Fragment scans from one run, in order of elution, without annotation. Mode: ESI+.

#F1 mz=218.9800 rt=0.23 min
Mz: [82.945, 90.977, 134.999, 162.994, 172.978, 182.963, 190.989, 191.990, 200.973, 201.974, 212.951, 218.984]
ab: [47, 16, 21, 17, 19, 11, 163, 17, 122, 15, 19, 999]

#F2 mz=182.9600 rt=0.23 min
Mz: [58.954, 99.980, 117.991, 118.992, 119.988, 136.001, 137.002, 137.998, 141.006, 149.008, 159.017]
ab: [87, 93, 999, 223, 321, 844, 218, 306, 106, 67, 85]

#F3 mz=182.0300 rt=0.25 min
Mz: [58.954, 80.948, 99.980, 117.991, 118.992, 128.019, 136.001, 137.002, 141.007, 159.017]
ab: [76, 45, 82, 999, 65, 59, 891, 64, 101, 86]

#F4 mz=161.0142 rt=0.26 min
Mz: [60.951, 64.016, 101.977, 118.991, 119.988, 120.989, 128.019, 137.002, 137.998, 138.999, 143.004]
ab: [90, 123, 80, 149, 999, 49, 69, 134, 845, 45, 41]

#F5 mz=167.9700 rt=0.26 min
Mz: [64.016, 84.960, 100.024, 102.970, 105.003, 110.009, 118.035, 128.019, 146.030]
ab: [206, 295, 155, 81, 60, 91, 93, 999, 283]

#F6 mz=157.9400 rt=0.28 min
Mz: [58.954, 64.016, 84.960, 90.977, 99.980, 117.991, 136.001, 141.006]
ab: [89, 286, 96, 70, 103, 999, 895, 42]

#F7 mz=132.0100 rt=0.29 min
Mz: [58.954, 59.955, 99.980, 100.024, 105.003, 108.990, 117.991, 118.035, 118.991, 127.001]
ab: [581, 47, 87, 270, 70, 101, 999, 89, 87, 94]

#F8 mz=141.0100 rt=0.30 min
Mz: [58.954, 68.982, 80.948, 82.014, 82.945, 86.993, 99.980, 100.024, 105.003, 110.009, 117.991, 118.035, 118.991, 119.019, 128.019, 136.001, 137.002]
ab: [369, 59, 460, 76, 459, 106, 174, 332, 157, 59, 999, 95, 90, 49, 368, 699, 64]

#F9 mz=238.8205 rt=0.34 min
Mz: [64.016, 80.948, 82.945, 84.960, 89.060, 126.985, 128.020, 133.086, 141.001, 180.895, 200.923, 201.924, 210.952, 214.904, 218.935, 219.935, 223.940, 224.934]
ab: [284, 725, 851, 200, 725, 94, 170, 260, 97, 999, 277, 81, 100, 185, 210, 97, 136, 134]

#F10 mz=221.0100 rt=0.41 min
Mz: [82.014, 86.060, 90.977, 100.024, 118.035, 159.039, 161.019, 179.981, 180.982, 197.992, 198.993, 202.998, 203.029, 221.008]
ab: [102, 77, 99, 471, 152, 140, 103, 993, 77, 999, 78, 89, 81, 43]

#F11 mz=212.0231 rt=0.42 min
Mz: [56.965, 113.964, 131.974, 170.997, 189.007, 190.011, 207.018]
ab: [66, 53, 41, 274, 999, 53, 461]

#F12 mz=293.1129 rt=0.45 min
Mz: [80.948, 161.071, 164.921, 173.013, 173.030, 190.989, 191.023, 191.040, 252.986, 270.997, 274.968]
ab: [152, 999, 133, 85, 283, 142, 83, 636, 51, 422, 90]

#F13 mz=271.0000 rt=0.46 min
Mz: [80.948, 82.945, 84.960, 164.920, 173.012, 173.029, 187.006, 191.023, 191.040, 192.043, 210.988, 224.934, 224.991, 227.078, 243.002, 252.989, 253.068, 270.997]
ab: [172, 70, 218, 74, 265, 651, 46, 255, 999, 45, 52, 311, 46, 61, 163, 66, 238, 430]

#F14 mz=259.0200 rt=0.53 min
Mz: [56.965, 84.960, 142.939, 154.933, 161.048, 163.082, 172.943, 173.011, 179.059, 190.954, 191.024, 195.958, 213.098, 213.970, 219.054, 231.108, 241.004, 241.093]
ab: [247, 68, 334, 353, 592, 309, 857, 103, 999, 637, 68, 498, 130, 532, 104, 121, 120, 95]

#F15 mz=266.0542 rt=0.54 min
Mz: [73.029, 89.060, 145.071, 150.054, 157.083, 163.082, 225.029, 231.007, 243.038, 243.062, 244.040]
ab: [49, 77, 179, 45, 61, 477, 63, 43, 999, 50, 46]

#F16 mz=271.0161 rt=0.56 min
Mz: [56.965, 84.960, 133.017, 151.027, 174.901, 174.976, 189.043, 191.059, 192.063, 192.911, 207.055, 208.985, 209.070, 224.933, 230.882, 248.902, 252.989, 271.019]
ab: [56, 334, 174, 66, 59, 61, 95, 999, 53, 190, 70, 47, 303, 249, 52, 56, 67, 515]

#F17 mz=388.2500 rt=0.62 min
Mz: [87.044, 89.060, 133.086, 371.228]
ab: [72, 999, 836, 249]

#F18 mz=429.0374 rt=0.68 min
Mz: [185.012, 203.023, 221.033, 282.979, 300.990, 331.070, 332.073]
ab: [179, 999, 506, 80, 184, 641, 47]

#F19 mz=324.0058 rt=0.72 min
Mz: [185.013, 203.023, 204.026, 221.034, 282.979, 300.990]
ab: [192, 999, 54, 538, 139, 214]

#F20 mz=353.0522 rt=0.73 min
Mz: [206.994, 225.005, 243.015, 353.053]
ab: [187, 999, 260, 637]

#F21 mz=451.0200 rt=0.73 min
Mz: [169.048, 206.995, 225.006, 304.961, 322.972, 353.045, 371.051]
ab: [53, 40, 176, 999, 752, 68, 65]

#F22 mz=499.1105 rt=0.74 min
Mz: [206.994, 225.005, 243.016, 353.052, 371.051]
ab: [119, 639, 137, 999, 172]

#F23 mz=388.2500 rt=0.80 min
Mz: [87.045, 89.060, 133.086, 139.170, 177.112, 225.005, 279.872, 353.054, 371.229]
ab: [46, 999, 439, 46, 53, 83, 50, 226, 183]

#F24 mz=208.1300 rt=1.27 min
Mz: [80.948, 84.960, 102.970, 120.981, 125.986, 143.997, 149.060, 184.970, 208.134]
ab: [47, 999, 209, 105, 181, 525, 260, 75, 261]

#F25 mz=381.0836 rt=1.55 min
Mz: [183.063, 221.009, 239.020, 257.029, 381.083]
ab: [65, 237, 999, 44, 537]

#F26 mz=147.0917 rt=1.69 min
Mz: [84.960, 88.953, 97.008, 104.046, 106.963, 122.019, 123.965, 124.015, 130.008, 142.026, 147.092]
ab: [77, 247, 84, 20, 75, 32, 158, 444, 19, 34, 999]

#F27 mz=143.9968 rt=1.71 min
Mz: [56.965, 79.018, 84.960, 88.023, 102.970, 120.981, 122.019]
ab: [50, 144, 999, 87, 242, 112, 177]

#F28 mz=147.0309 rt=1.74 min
Mz: [84.960, 86.956, 88.953, 97.008, 106.963, 122.019, 123.023, 123.964, 124.015, 128.019, 142.026]
ab: [148, 46, 377, 139, 44, 127, 69, 392, 999, 115, 65]

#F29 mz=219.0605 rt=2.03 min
Mz: [56.965, 87.044, 93.889, 154.932, 172.941, 172.953, 190.953, 197.012, 219.061]
ab: [64, 999, 63, 69, 251, 283, 294, 91, 94]

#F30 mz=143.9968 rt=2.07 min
Mz: [56.965, 70.013, 79.018, 84.960, 85.040, 88.023, 102.970, 120.981, 122.019]
ab: [65, 47, 306, 999, 40, 191, 240, 107, 239]

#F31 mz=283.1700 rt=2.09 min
Mz: [73.029, 87.044, 89.060, 133.086, 177.112, 197.013, 237.055, 239.149]
ab: [47, 42, 999, 386, 86, 108, 44, 132]

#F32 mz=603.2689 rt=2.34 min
Mz: [227.059, 245.070, 246.073, 263.080, 415.164, 416.167]
ab: [186, 999, 48, 503, 988, 100]

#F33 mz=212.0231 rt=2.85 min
Mz: [56.965, 88.953, 147.117, 170.996, 189.007, 207.018]
ab: [76, 75, 42, 237, 999, 462]

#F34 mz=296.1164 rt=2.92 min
Mz: [199.064, 217.076, 225.081, 232.928, 237.080, 243.091, 250.939, 255.090, 273.101, 274.105, 277.216, 291.111, 292.116]
ab: [84, 56, 62, 186, 82, 44, 111, 489, 999, 61, 60, 987, 56]

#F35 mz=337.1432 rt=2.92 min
Mz: [255.090, 273.101, 274.104, 291.111, 292.115, 295.059, 296.118]
ab: [291, 998, 62, 999, 59, 217, 42]

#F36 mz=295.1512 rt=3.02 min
Mz: [105.034, 128.107, 154.942, 172.953, 230.974, 248.984, 266.994, 295.151]
ab: [96, 185, 74, 97, 101, 999, 784, 468]

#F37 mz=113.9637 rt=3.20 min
Mz: [62.024, 70.065, 71.029, 72.937, 80.035, 90.948, 96.081, 113.964]
ab: [40, 42, 999, 178, 254, 92, 57, 42]

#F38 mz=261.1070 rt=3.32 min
Mz: [66.081, 80.027, 84.960, 88.076, 90.976, 106.086, 162.930, 176.932, 261.107]
ab: [50, 53, 56, 113, 101, 81, 63, 71, 999]

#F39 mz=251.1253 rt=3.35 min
Mz: [80.948, 82.945, 87.044, 144.949, 195.186, 197.860, 229.039, 233.116, 251.125]
ab: [344, 119, 31, 30, 23, 26, 36, 31, 999]

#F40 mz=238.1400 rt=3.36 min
Mz: [87.044, 89.060, 109.065, 133.086, 149.060, 178.123, 179.126, 238.144]
ab: [50, 240, 50, 85, 66, 999, 61, 883]

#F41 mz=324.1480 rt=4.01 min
Mz: [80.948, 82.945, 170.997, 189.007, 207.018, 301.132, 319.142]
ab: [303, 67, 242, 999, 421, 492, 224]

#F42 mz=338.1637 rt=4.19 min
Mz: [54.063, 75.902, 80.948, 126.052, 185.012, 203.023, 221.033, 226.035, 248.125, 296.150, 315.146, 333.159]
ab: [52, 49, 235, 64, 445, 999, 590, 74, 80, 87, 572, 375]

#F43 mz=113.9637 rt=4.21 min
Mz: [71.029, 72.937, 80.035, 90.948]
ab: [999, 84, 251, 44]

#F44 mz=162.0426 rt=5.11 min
Mz: [98.000, 111.968, 121.016, 121.076, 122.071, 122.084, 139.027, 162.043]
ab: [40, 47, 716, 38, 48, 40, 894, 999]

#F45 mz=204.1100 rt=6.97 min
Mz: [90.977, 121.017, 121.076, 139.027, 162.043, 162.103, 162.998, 163.098, 204.114]
ab: [133, 115, 137, 190, 999, 200, 48, 113, 415]

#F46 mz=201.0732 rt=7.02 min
Mz: [73.933, 90.977, 128.144, 160.087, 161.069, 161.095, 171.793, 201.073]
ab: [52, 103, 194, 56, 60, 77, 54, 999]

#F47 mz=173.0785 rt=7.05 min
Mz: [59.061, 114.055, 130.061, 131.082, 173.079]
ab: [46, 42, 999, 173, 885]

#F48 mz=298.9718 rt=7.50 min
Mz: [87.044, 87.977, 90.977, 162.998, 184.889]
ab: [168, 61, 264, 999, 176]

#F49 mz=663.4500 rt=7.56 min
Mz: [57.070, 64.978, 90.976, 156.119, 162.051, 166.123, 215.228, 327.078, 383.141, 439.205, 476.047, 495.267, 496.269, 551.329, 607.389, 623.693]
ab: [127, 53, 85, 75, 58, 61, 64, 287, 371, 587, 76, 999, 74, 609, 127, 74]

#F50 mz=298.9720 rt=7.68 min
Mz: [87.044, 90.977, 162.998, 184.890]
ab: [94, 363, 999, 148]

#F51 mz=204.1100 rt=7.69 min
Mz: [74.961, 90.977, 111.857, 121.016, 162.043, 162.103, 162.998, 163.086, 163.098, 186.103, 187.099, 204.113]
ab: [82, 700, 90, 120, 942, 475, 339, 208, 268, 156, 125, 999]

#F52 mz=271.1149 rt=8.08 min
Mz: [64.978, 90.977, 105.122, 126.149, 135.003, 162.998, 183.879, 225.110, 230.140, 231.125, 271.115]
ab: [19, 35, 22, 24, 146, 53, 24, 30, 106, 36, 999]

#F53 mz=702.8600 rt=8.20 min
Mz: [90.977, 158.964, 226.952, 294.938, 362.927]
ab: [418, 489, 999, 49, 159]

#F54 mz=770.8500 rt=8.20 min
Mz: [90.977, 158.964, 226.952, 294.938, 362.927, 430.914]
ab: [410, 492, 999, 41, 174, 70]

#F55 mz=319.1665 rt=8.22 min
Mz: [113.964, 159.969, 198.854, 216.865, 226.849, 244.860, 245.860, 254.844, 255.846, 272.855, 273.857, 295.869, 319.166]
ab: [79, 41, 187, 55, 117, 440, 42, 524, 81, 999, 222, 73, 341]

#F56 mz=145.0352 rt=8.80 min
Mz: [84.960, 102.970, 120.981, 121.966, 122.019]
ab: [999, 235, 104, 54, 312]

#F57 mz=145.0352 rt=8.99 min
Mz: [84.960, 102.970, 120.981, 122.019]
ab: [999, 235, 107, 288]

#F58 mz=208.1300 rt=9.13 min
Mz: [84.960, 102.970, 125.987, 143.997, 149.060, 184.970, 208.133]
ab: [999, 160, 126, 248, 363, 97, 278]

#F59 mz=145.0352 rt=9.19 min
Mz: [84.960, 102.970, 120.981, 121.966, 122.019]
ab: [999, 248, 105, 40, 364]

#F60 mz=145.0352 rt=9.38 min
Mz: [84.960, 102.970, 120.981, 122.019]
ab: [999, 231, 121, 368]

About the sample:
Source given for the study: environmental samples
MS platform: Q Exactive
Preparation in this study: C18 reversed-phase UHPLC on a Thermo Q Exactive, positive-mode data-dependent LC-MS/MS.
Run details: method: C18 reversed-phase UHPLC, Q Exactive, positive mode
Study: EMP 500 Metabolomics
Keywords: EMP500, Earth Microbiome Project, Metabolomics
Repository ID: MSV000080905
